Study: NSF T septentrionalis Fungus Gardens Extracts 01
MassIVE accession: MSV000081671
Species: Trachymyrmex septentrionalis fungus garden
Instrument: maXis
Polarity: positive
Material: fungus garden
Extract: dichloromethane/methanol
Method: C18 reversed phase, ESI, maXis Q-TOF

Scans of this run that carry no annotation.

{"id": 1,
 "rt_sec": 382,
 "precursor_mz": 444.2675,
 "x": [168.9987, 209.1490, 211.1297, 232.1224, 244.1176, 361.1852, 362.1904, 363.1920, 364.1954, 386.8496, 444.2651],
 "relInt": [4, 3, 3, 3, 4, 4, 100, 26, 5, 3, 17]}

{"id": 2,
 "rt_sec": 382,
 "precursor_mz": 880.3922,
 "x": [296.1576, 301.2086, 319.2199, 329.1264, 364.8100, 371.1624, 381.2109, 419.2337, 439.2739, 477.1936, 509.0582, 520.1859, 531.4651, 549.1027, 587.9103, 611.7535, 614.9944, 692.9798, 699.6284, 722.1566, 734.0723, 754.3839, 761.3427, 783.9281, 784.2137, 785.2388, 794.3735, 815.0691, 815.4487, 820.3748, 821.3649, 827.4367, 843.6795, 845.9769, 866.9827, 880.3907],
 "relInt": [5, 4, 4, 5, 5, 6, 5, 5, 6, 4, 8, 8, 8, 5, 7, 6, 5, 7, 4, 5, 5, 6, 5, 5, 4, 4, 4, 4, 5, 19, 8, 4, 4, 5, 6, 100]}

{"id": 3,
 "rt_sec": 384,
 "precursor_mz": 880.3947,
 "x": [186.1354, 259.9964, 271.0983, 318.2327, 323.1974, 333.2047, 382.7483, 417.4568, 446.3201, 465.0730, 533.3339, 538.2970, 545.2572, 579.0477, 592.7528, 594.8542, 602.1039, 613.0818, 621.6373, 673.0808, 682.3485, 689.2131, 724.8851, 735.3289, 743.1312, 746.8911, 762.3419, 764.3289, 765.4205, 773.4032, 813.3561, 819.5743, 820.3748, 821.3644, 826.1046, 880.4007],
 "relInt": [8, 7, 7, 11, 7, 6, 7, 10, 8, 6, 6, 9, 9, 7, 6, 9, 10, 6, 7, 8, 8, 7, 7, 8, 7, 7, 7, 7, 9, 7, 7, 6, 17, 8, 7, 100]}

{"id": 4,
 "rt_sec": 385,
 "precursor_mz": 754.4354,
 "x": [198.1244, 226.1204, 227.1157, 264.1390, 295.1682, 296.1632, 317.2523, 382.2888, 388.1900, 389.1841, 394.1652, 405.2074, 407.1949, 430.1476, 493.2278, 496.3692, 503.2513, 506.2523, 520.2758, 521.2789, 526.4032, 539.5210, 579.3125, 599.3547, 607.3089, 608.3069, 619.3471, 664.8662, 683.3154, 688.8906, 689.3826, 711.9589, 718.3300, 730.5059, 748.3853, 749.3996],
 "relInt": [9, 36, 5, 4, 34, 8, 4, 4, 4, 17, 10, 9, 6, 4, 10, 15, 21, 5, 100, 21, 4, 4, 4, 4, 26, 12, 9, 4, 5, 4, 6, 6, 4, 5, 5, 4]}

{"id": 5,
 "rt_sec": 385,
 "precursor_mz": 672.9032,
 "x": [198.1198, 226.1199, 243.1308, 257.1810, 322.1428, 326.7956, 330.1686, 340.1841, 357.2143, 358.2118, 364.1029, 375.1685, 376.1487, 383.2954, 422.1888, 441.0867, 490.2353, 496.3823, 502.9208, 522.2971, 526.8865, 533.5789, 565.7866, 569.3707, 575.4905, 576.5010, 577.5004, 581.3460, 587.5341, 589.3018, 591.2096, 602.0787, 607.3035, 607.3461, 608.3013, 615.3463],
 "relInt": [12, 45, 23, 16, 12, 14, 15, 46, 100, 24, 11, 11, 11, 11, 12, 11, 17, 18, 11, 14, 15, 12, 12, 12, 17, 11, 11, 15, 13, 25, 11, 11, 29, 14, 14, 16]}

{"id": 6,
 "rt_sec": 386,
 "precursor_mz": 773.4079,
 "x": [226.1165, 247.0921, 299.1753, 327.1699, 382.2995, 383.1629, 407.1799, 445.6717, 447.2207, 453.8140, 479.3568, 507.2612, 580.7977, 582.7725, 585.8012, 612.4480, 613.3356, 626.3277, 631.8599, 640.8852, 655.1019, 683.7356, 693.0489, 699.8332, 702.1229, 716.8699, 717.5635, 717.8746, 718.3659, 719.8828, 724.3808, 727.0754, 739.3092, 764.3941, 764.8943, 773.4106],
 "relInt": [12, 14, 12, 18, 13, 13, 13, 15, 12, 12, 12, 12, 12, 13, 17, 13, 12, 15, 12, 13, 12, 17, 12, 16, 13, 20, 17, 19, 15, 18, 19, 19, 14, 13, 16, 100]}

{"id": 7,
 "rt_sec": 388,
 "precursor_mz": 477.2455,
 "x": [171.0298, 171.0701, 195.0060, 237.1158, 239.1570, 241.1736, 265.1532, 276.0702, 281.2535, 283.0907, 289.1382, 306.2025, 314.1184, 314.2831, 318.0327, 330.8768, 349.8460, 362.9580, 389.7878, 392.2396, 397.1819, 398.1960, 399.1862, 410.3389, 415.9146, 420.1599, 444.2023, 450.1938, 477.2451],
 "relInt": [5, 7, 9, 4, 6, 3, 6, 7, 7, 6, 7, 6, 5, 5, 3, 3, 3, 7, 4, 3, 68, 9, 9, 5, 5, 6, 4, 3, 100]}

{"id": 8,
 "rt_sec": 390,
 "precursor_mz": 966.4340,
 "x": [290.0789, 303.1154, 303.1698, 320.1593, 329.1220, 344.0320, 363.2137, 411.1884, 433.4718, 447.1141, 481.1682, 488.0222, 495.0097, 537.2626, 569.3013, 575.7998, 582.5824, 627.3774, 651.9407, 696.4012, 708.3016, 794.0337, 811.0275, 832.4907, 833.0592, 838.8739, 846.3976, 866.4081, 868.2805, 873.3669, 883.5266, 891.2733, 906.4239, 922.0262, 926.4526, 966.4263],
 "relInt": [7, 6, 8, 7, 12, 7, 6, 9, 10, 8, 9, 9, 7, 7, 8, 14, 14, 10, 6, 8, 10, 8, 8, 7, 6, 8, 6, 7, 10, 9, 7, 7, 31, 7, 7, 100]}

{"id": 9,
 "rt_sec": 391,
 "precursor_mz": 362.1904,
 "x": [178.0915, 217.1022, 221.0977, 243.1074, 244.1134, 246.1354, 261.1100, 270.1318, 300.2244, 306.2180, 324.2383, 362.1902],
 "relInt": [8, 8, 6, 5, 14, 10, 6, 4, 4, 4, 5, 100]}

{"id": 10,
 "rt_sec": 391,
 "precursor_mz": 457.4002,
 "x": [196.0764, 205.1010, 208.8704, 211.1311, 229.1457, 231.1039, 245.0230, 248.2530, 251.0689, 257.0707, 265.0842, 265.2666, 282.2693, 314.0621, 335.3210, 339.1489, 341.2569, 342.2433, 358.9897, 359.1920, 361.0402, 364.9334, 370.2484, 380.3157, 382.3591, 383.7416, 390.4215, 397.1973, 398.3255, 399.3301, 405.2302, 415.1912, 435.3077, 440.3908, 455.2381, 457.3941],
 "relInt": [6, 6, 5, 13, 10, 7, 9, 4, 5, 5, 4, 5, 6, 8, 8, 5, 5, 4, 8, 4, 6, 6, 4, 41, 5, 5, 6, 5, 28, 13, 6, 7, 5, 4, 6, 100]}

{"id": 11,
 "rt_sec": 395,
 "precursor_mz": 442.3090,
 "x": [175.0840, 181.0951, 187.1077, 195.1186, 210.1012, 238.1696, 265.1584, 266.1606, 266.1890, 272.8759, 279.0648, 289.1530, 300.0565, 307.9149, 340.3275, 343.2057, 344.2054, 345.1477, 353.2482, 354.2432, 362.1887, 362.8135, 363.1922, 365.0867, 370.2372, 377.1911, 380.3220, 421.2820, 431.0096],
 "relInt": [6, 5, 4, 5, 5, 4, 100, 12, 4, 4, 6, 4, 4, 4, 4, 36, 23, 5, 7, 5, 4, 4, 3, 5, 5, 4, 3, 3, 5]}

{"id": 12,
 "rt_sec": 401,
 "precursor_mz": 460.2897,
 "x": [184.1394, 184.8346, 197.1255, 208.1344, 211.1321, 230.1413, 237.1180, 240.9531, 246.1380, 262.1920, 270.1319, 286.1710, 298.9403, 301.0792, 303.0554, 313.1712, 318.0806, 328.9511, 339.1127, 355.2169, 358.2663, 364.0444, 370.2172, 379.1725, 380.2846, 381.1189, 383.3211, 388.8478, 399.1674, 405.9115, 420.0186, 443.2604, 444.2642, 457.2755, 458.2784, 460.2914],
 "relInt": [8, 10, 8, 16, 19, 14, 10, 17, 9, 13, 15, 6, 8, 8, 15, 16, 7, 7, 8, 8, 11, 9, 7, 7, 7, 13, 15, 8, 7, 8, 10, 25, 10, 100, 60, 14]}

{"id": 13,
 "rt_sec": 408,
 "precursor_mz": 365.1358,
 "x": [199.9702, 204.8419, 205.0570, 211.1908, 267.2789, 270.1803, 282.1916, 284.2965, 285.0967, 290.1496, 325.1328, 330.3145, 337.1570, 341.2415, 345.1713, 363.2132, 365.1370],
 "relInt": [16, 10, 4, 8, 4, 10, 4, 9, 9, 4, 7, 7, 6, 10, 9, 10, 100]}

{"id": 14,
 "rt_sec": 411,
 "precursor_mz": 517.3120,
 "x": [170.0018, 173.9970, 175.1122, 175.1405, 193.1213, 201.1019, 206.1279, 211.1338, 212.1384, 221.0745, 223.0402, 229.1439, 230.1491, 265.1967, 269.1219, 270.1221, 298.2472, 311.2339, 329.2308, 339.1758, 357.1924, 358.1924, 413.1446, 422.2583, 439.2679, 457.2834, 479.2519],
 "relInt": [4, 4, 5, 3, 8, 3, 4, 100, 10, 3, 3, 32, 11, 3, 4, 4, 4, 5, 9, 12, 10, 4, 5, 4, 7, 5, 6]}

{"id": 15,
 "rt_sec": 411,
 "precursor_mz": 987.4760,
 "x": [531.2037, 532.2058, 533.2015, 534.2003],
 "relInt": [100, 27, 31, 6]}

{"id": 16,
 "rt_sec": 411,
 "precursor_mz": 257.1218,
 "x": [172.9904, 181.0702, 185.0145, 195.1355, 200.2114, 200.9850, 203.0211, 211.9333, 216.1729, 218.9918, 219.9935, 235.0419, 249.0178],
 "relInt": [82, 67, 100, 23, 55, 66, 93, 43, 45, 34, 45, 49, 25]}

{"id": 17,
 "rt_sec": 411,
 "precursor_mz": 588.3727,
 "x": [211.1313, 229.1432, 270.1228, 285.1003, 293.1776, 296.0803, 321.1978, 329.0988, 329.2218, 346.2362, 348.1957, 358.2109, 361.1129, 385.1932, 413.1433, 434.2375, 445.2110, 479.2591, 480.2672, 495.2285, 496.2309, 519.2305, 531.2039, 532.2048, 532.2516, 533.1973, 534.1965, 535.2128, 567.2953, 585.2498, 586.1914, 586.2617],
 "relInt": [41, 6, 4, 5, 5, 5, 6, 4, 5, 6, 5, 5, 5, 7, 14, 5, 5, 20, 5, 18, 4, 5, 100, 15, 5, 49, 11, 12, 4, 10, 4, 14]}

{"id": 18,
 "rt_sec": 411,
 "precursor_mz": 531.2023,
 "x": [174.1273, 211.1320, 220.1452, 230.1437, 267.0900, 268.1777, 270.0562, 272.9273, 285.1024, 295.0883, 303.1082, 324.2345, 367.1798, 385.1934, 395.1440, 401.1576, 413.1458, 414.1486, 431.1594, 451.3376, 477.2193, 495.2255, 496.2310, 497.2307, 516.2223, 531.2025],
 "relInt": [3, 9, 3, 4, 12, 4, 3, 3, 9, 3, 10, 5, 5, 6, 3, 5, 29, 11, 6, 3, 8, 100, 20, 9, 4, 86]}

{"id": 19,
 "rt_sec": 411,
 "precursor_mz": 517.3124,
 "x": [177.0891, 193.0891, 193.1214, 194.1276, 211.1331, 211.1788, 212.1415, 213.0486, 213.1376, 221.0797, 222.0847, 229.1432, 230.1473, 255.2310, 270.1161, 275.1607, 287.1348, 291.1198, 293.0911, 293.2120, 305.0509, 321.1747, 331.0609, 339.1776, 355.1696, 359.1956, 373.2050, 413.1362, 421.2490, 439.2726, 440.3692, 457.2760, 463.2226, 474.2084, 479.2509, 481.1651],
 "relInt": [7, 4, 10, 9, 100, 6, 8, 6, 6, 4, 12, 59, 6, 4, 5, 3, 5, 6, 4, 7, 5, 9, 4, 10, 4, 3, 4, 4, 6, 10, 4, 5, 4, 4, 10, 3]}

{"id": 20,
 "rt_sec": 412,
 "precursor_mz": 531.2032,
 "x": [167.0077, 211.1423, 248.1219, 257.1420, 267.0870, 268.1665, 285.1000, 286.1108, 303.1130, 321.1028, 352.2343, 370.2268, 395.1247, 413.1487, 414.1550, 447.2416, 451.2203, 451.3306, 452.2375, 477.2060, 495.2250, 496.2248, 496.2817, 497.2346, 531.2025],
 "relInt": [3, 3, 3, 3, 8, 3, 23, 3, 14, 3, 3, 3, 4, 39, 4, 3, 5, 5, 3, 4, 87, 16, 4, 7, 100]}

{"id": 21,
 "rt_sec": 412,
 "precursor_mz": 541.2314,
 "x": [175.0444, 203.0206, 212.1379, 219.1471, 234.1890, 247.1694, 267.0965, 303.1102, 304.1212, 315.1508, 369.1507, 385.1868, 391.2401, 392.9096, 393.8810, 413.1435, 414.1577, 415.1474, 416.1500, 416.3684, 441.1221, 479.2639, 480.2629, 481.2633, 483.3546, 487.0892, 487.1762, 495.2259, 496.2388, 497.2318, 500.1071, 512.1060, 525.2064, 531.1882, 533.1987, 541.2340],
 "relInt": [5, 4, 5, 3, 5, 4, 10, 11, 3, 7, 4, 5, 2, 2, 2, 5, 4, 3, 3, 4, 3, 34, 16, 8, 2, 3, 4, 40, 16, 4, 2, 5, 2, 4, 3, 100]}

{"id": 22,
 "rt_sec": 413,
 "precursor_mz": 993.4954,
 "x": [224.1126, 349.2098, 374.3204, 458.0680, 479.2612, 479.5425, 480.2632, 481.2726, 532.1984, 533.2035, 534.2029, 535.1825, 536.0757, 549.5052, 583.3445, 587.3054, 617.8240, 646.0879, 668.3281, 751.9676, 764.4185, 802.4390, 875.0649, 888.0861, 901.4924, 922.2137, 990.9641],
 "relInt": [5, 5, 5, 3, 100, 4, 24, 6, 5, 12, 7, 5, 3, 4, 5, 4, 3, 5, 5, 3, 3, 3, 3, 3, 3, 3, 3]}

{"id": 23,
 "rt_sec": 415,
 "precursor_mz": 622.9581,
 "x": [250.1906, 320.2231, 321.1895, 321.2422, 322.9745, 323.9771, 324.9674, 575.3555],
 "relInt": [4, 3, 16, 3, 100, 16, 13, 3]}

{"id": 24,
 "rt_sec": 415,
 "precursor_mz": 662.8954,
 "x": [184.0765, 246.9221, 261.2173, 272.0581, 274.8251, 293.1085, 297.1809, 312.0596, 314.7179, 321.1847, 342.9926, 362.9135, 363.9174, 364.0334, 364.9134, 365.1302, 365.9120, 366.1341, 380.9258, 382.9210, 394.9174, 397.9369, 398.9959, 415.6941, 436.2619, 479.2596, 479.3009, 489.0727, 514.9332, 542.2344, 555.0634, 583.1281, 613.3002, 626.9951, 633.1920, 643.2278],
 "relInt": [6, 9, 5, 6, 6, 8, 8, 10, 5, 6, 9, 100, 19, 5, 60, 32, 7, 14, 34, 21, 5, 6, 5, 9, 7, 12, 7, 7, 5, 5, 5, 5, 5, 5, 5, 8]}

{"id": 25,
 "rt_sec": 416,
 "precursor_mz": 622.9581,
 "x": [233.0783, 240.2310, 245.1196, 321.1794, 322.1812, 322.9742, 323.9739, 324.9723, 326.2103, 337.0995, 341.9656, 345.2436, 353.1035, 361.0794, 366.2114, 424.8677, 466.2570, 499.9552, 508.3088, 540.0050, 543.0871, 573.3586],
 "relInt": [4, 4, 4, 31, 18, 100, 29, 9, 3, 5, 4, 3, 3, 3, 4, 4, 3, 3, 5, 7, 3, 3]}

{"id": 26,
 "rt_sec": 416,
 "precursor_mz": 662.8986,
 "x": [214.9479, 242.0774, 242.1935, 247.9235, 255.2346, 315.1227, 318.1489, 320.9738, 339.2084, 352.2867, 352.8838, 356.1521, 356.7564, 362.9107, 363.9161, 364.9092, 365.1343, 365.9152, 366.9088, 380.9301, 382.9195, 384.9293, 411.3003, 419.1924, 422.0470, 434.1523, 436.2167, 466.0532, 477.2627, 479.2607, 493.0486, 495.0246, 526.5483, 573.2179, 627.3641, 641.2690],
 "relInt": [8, 8, 6, 5, 7, 6, 5, 5, 6, 10, 7, 6, 5, 100, 14, 27, 40, 8, 6, 33, 15, 5, 7, 5, 6, 8, 5, 7, 5, 5, 8, 5, 6, 6, 7, 9]}

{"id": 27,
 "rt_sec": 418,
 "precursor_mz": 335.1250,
 "x": [181.0674, 181.1008, 195.0744, 202.1322, 205.0024, 219.1236, 223.1147, 224.1146, 250.1736, 253.1413, 272.9979, 276.2318, 277.1957, 292.0737, 301.1577, 319.1944, 333.2173, 333.2574],
 "relInt": [11, 7, 11, 9, 11, 15, 100, 38, 5, 10, 8, 8, 15, 7, 16, 9, 11, 9]}

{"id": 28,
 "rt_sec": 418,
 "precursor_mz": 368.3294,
 "x": [173.1291, 183.0323, 189.0443, 194.9064, 233.1894, 253.1150, 256.2603, 268.2249, 271.2298, 286.2612, 296.8217, 317.1996, 328.9395, 348.2558, 366.3149, 368.3315],
 "relInt": [17, 12, 18, 15, 13, 17, 7, 11, 11, 13, 15, 16, 13, 5, 7, 100]}

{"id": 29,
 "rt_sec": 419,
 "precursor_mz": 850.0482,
 "x": [184.0799, 299.2567, 309.0699, 365.2343, 385.0291, 434.1712, 436.1655, 477.2030, 489.2232, 513.1901, 525.2115, 526.7410, 556.3381, 564.5352, 573.4855, 575.5117, 628.7791, 634.3961, 635.2700, 639.0518, 641.5109, 646.8116, 650.1314, 656.3211, 670.9637, 678.8992, 705.8178, 723.1442, 733.4527, 734.3179, 756.8742, 779.4526, 808.0089, 809.0011, 847.4901, 848.0270],
 "relInt": [14, 12, 10, 10, 9, 11, 15, 14, 13, 9, 12, 11, 9, 10, 12, 9, 9, 8, 14, 10, 11, 8, 10, 9, 10, 11, 10, 21, 11, 9, 18, 8, 100, 18, 17, 11]}

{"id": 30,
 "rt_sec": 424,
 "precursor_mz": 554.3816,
 "x": [201.1800, 202.1125, 247.1230, 280.1305, 297.0611, 301.1434, 302.0347, 313.0776, 313.1181, 331.1898, 341.2421, 344.2185, 344.8303, 355.1528, 363.0122, 363.0736, 373.0902, 383.1925, 385.1292, 389.2569, 391.0917, 393.1906, 403.1275, 410.1662, 417.1425, 436.3694, 455.1095, 459.1303, 465.2339, 476.1284, 491.2736, 496.2495, 519.3217, 538.3956],
 "relInt": [13, 16, 10, 14, 10, 100, 15, 12, 12, 11, 10, 11, 10, 12, 6, 7, 9, 8, 14, 7, 5, 12, 15, 11, 9, 10, 14, 8, 16, 8, 15, 13, 9, 5]}

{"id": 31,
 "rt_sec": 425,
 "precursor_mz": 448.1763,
 "x": [195.1340, 197.2119, 232.0849, 233.0380, 233.2194, 247.2114, 248.1467, 253.1391, 262.9984, 277.0914, 293.1319, 300.1266, 301.1035, 333.1515, 341.2594, 344.3820, 355.1609, 362.8497, 375.1947, 379.2025, 383.1561, 387.0848, 390.2995, 402.1978, 404.1860, 404.2292, 405.1788, 406.1797, 432.2146, 445.2788, 446.2822],
 "relInt": [5, 12, 18, 12, 13, 18, 10, 12, 13, 14, 8, 15, 11, 14, 11, 19, 12, 9, 9, 9, 14, 10, 10, 13, 100, 11, 9, 10, 7, 11, 14]}

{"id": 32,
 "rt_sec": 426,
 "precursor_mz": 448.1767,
 "x": [190.0853, 191.1031, 195.1463, 215.0724, 219.1668, 231.0561, 232.0485, 247.2087, 250.9859, 265.1424, 294.9104, 298.9977, 305.0659, 312.1456, 314.1674, 337.2165, 350.8255, 359.2433, 375.1959, 385.0509, 390.2729, 393.2050, 393.8879, 404.1850, 405.1845, 406.1844, 407.2001, 409.0229, 424.2000, 429.2103, 430.3351, 434.2014, 445.2216, 445.3109, 448.1739],
 "relInt": [8, 8, 6, 4, 11, 12, 5, 7, 10, 10, 8, 7, 6, 5, 6, 10, 7, 12, 8, 11, 5, 5, 10, 100, 25, 17, 11, 8, 7, 8, 7, 14, 11, 6, 4]}

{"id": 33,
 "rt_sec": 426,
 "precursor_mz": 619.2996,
 "x": [247.2141, 247.9764, 248.8025, 256.2370, 264.8947, 289.1483, 309.2157, 311.0648, 316.2556, 322.2133, 332.8749, 333.1429, 339.2227, 339.6817, 340.2995, 356.1317, 364.0668, 367.2288, 404.1064, 404.1851, 405.1901, 425.0699, 435.2256, 436.0569, 450.1612, 455.9793, 477.1362, 480.1668, 511.3629, 524.1664, 525.8636, 541.0212, 546.9575, 595.2543, 617.4227, 619.2976],
 "relInt": [2, 2, 2, 1, 3, 1, 1, 2, 2, 1, 2, 4, 2, 2, 1, 2, 3, 1, 1, 4, 3, 1, 1, 2, 1, 2, 1, 2, 1, 1, 1, 1, 2, 1, 1, 100]}

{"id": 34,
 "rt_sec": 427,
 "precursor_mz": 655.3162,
 "x": [212.1708, 227.1956, 231.0748, 236.9244, 246.1039, 250.8895, 255.2284, 272.0234, 301.2201, 313.1199, 314.1227, 318.8393, 339.1724, 369.1848, 370.1787, 371.1861, 375.2559, 392.0121, 404.1830, 437.7255, 465.9691, 473.2863, 481.2984, 487.1295, 525.1804, 543.1942, 545.1921, 572.0637, 593.1765, 597.2892, 599.2513, 600.2676, 622.1769, 652.3892, 653.3604, 655.3151],
 "relInt": [18, 12, 10, 10, 11, 10, 18, 11, 12, 48, 31, 9, 11, 71, 11, 12, 9, 11, 10, 15, 11, 9, 11, 10, 9, 87, 16, 11, 10, 10, 100, 13, 12, 14, 12, 22]}

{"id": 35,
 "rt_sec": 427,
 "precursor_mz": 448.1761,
 "x": [197.0863, 210.0565, 211.0528, 232.0370, 233.1502, 253.1228, 258.0677, 262.9089, 279.2151, 281.0744, 311.2438, 317.9122, 337.0466, 339.1456, 340.1521, 351.9963, 377.1970, 382.8886, 391.0908, 404.1867, 405.0772, 405.1954, 406.2135, 433.3315, 445.2860, 445.3798, 446.1752, 448.1745],
 "relInt": [5, 4, 4, 16, 6, 5, 5, 5, 4, 6, 9, 5, 3, 6, 5, 4, 3, 3, 7, 100, 6, 37, 5, 5, 5, 4, 4, 12]}

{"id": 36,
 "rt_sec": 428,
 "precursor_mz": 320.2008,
 "x": [171.0646, 179.1402, 180.0697, 189.0663, 192.0542, 200.1029, 222.9190, 225.1278, 226.2515, 227.1379, 233.2217, 235.1161, 252.0860, 257.2280, 258.8712, 266.0159, 266.1567, 270.0261, 270.1476, 273.0341, 285.1663, 287.1411, 289.0381, 293.1447, 302.1225, 316.8526, 317.8997, 318.1987, 318.3157, 318.3656],
 "relInt": [39, 9, 100, 24, 7, 8, 11, 22, 22, 7, 6, 8, 7, 6, 13, 5, 9, 13, 15, 7, 7, 26, 6, 12, 9, 7, 8, 9, 21, 11]}

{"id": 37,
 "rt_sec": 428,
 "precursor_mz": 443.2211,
 "x": [184.0417, 185.0453, 191.1461, 199.2043, 200.0555, 210.0580, 211.0631, 212.0706, 228.0695, 228.8844, 229.0794, 231.0732, 239.1410, 254.1730, 255.1767, 256.0703, 264.1010, 273.0622, 275.0705, 281.2071, 298.1033, 322.1027, 330.0718, 334.1691, 343.0347, 344.9861, 360.0929, 361.2325, 377.1375, 382.2039, 383.2034, 384.2097, 384.7313, 387.1273, 390.8075, 415.2928],
 "relInt": [17, 6, 5, 6, 15, 73, 10, 11, 62, 5, 6, 5, 5, 11, 6, 6, 5, 8, 5, 5, 5, 9, 6, 6, 4, 4, 5, 5, 4, 100, 17, 13, 5, 5, 5, 4]}

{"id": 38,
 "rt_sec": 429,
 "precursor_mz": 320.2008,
 "x": [167.9987, 171.0627, 180.0695, 180.1003, 187.1439, 189.0780, 202.9089, 209.0961, 218.1148, 221.1187, 223.1099, 225.1274, 226.2548, 227.0814, 227.2631, 228.0640, 231.0965, 232.1198, 240.0928, 253.0536, 254.0206, 258.8747, 259.1628, 263.1806, 272.1546, 273.2565, 276.0692, 288.1471, 318.1782, 318.3191],
 "relInt": [8, 24, 100, 12, 14, 23, 11, 22, 11, 8, 8, 20, 39, 9, 6, 9, 10, 9, 12, 7, 9, 7, 14, 6, 8, 5, 13, 10, 5, 9]}

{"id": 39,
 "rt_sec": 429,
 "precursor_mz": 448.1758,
 "x": [179.0149, 180.0741, 186.0418, 223.0670, 232.0416, 255.0699, 321.2479, 335.1934, 356.1618, 404.1873, 405.1843, 406.1917, 448.1718],
 "relInt": [4, 6, 3, 3, 12, 3, 3, 3, 4, 100, 14, 9, 24]}

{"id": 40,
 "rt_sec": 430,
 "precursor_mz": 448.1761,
 "x": [228.0518, 232.0376, 233.1637, 239.1487, 240.1517, 296.0791, 377.1373, 404.1860, 405.1930, 406.1875, 448.1770],
 "relInt": [3, 6, 4, 3, 5, 3, 3, 100, 20, 9, 71]}
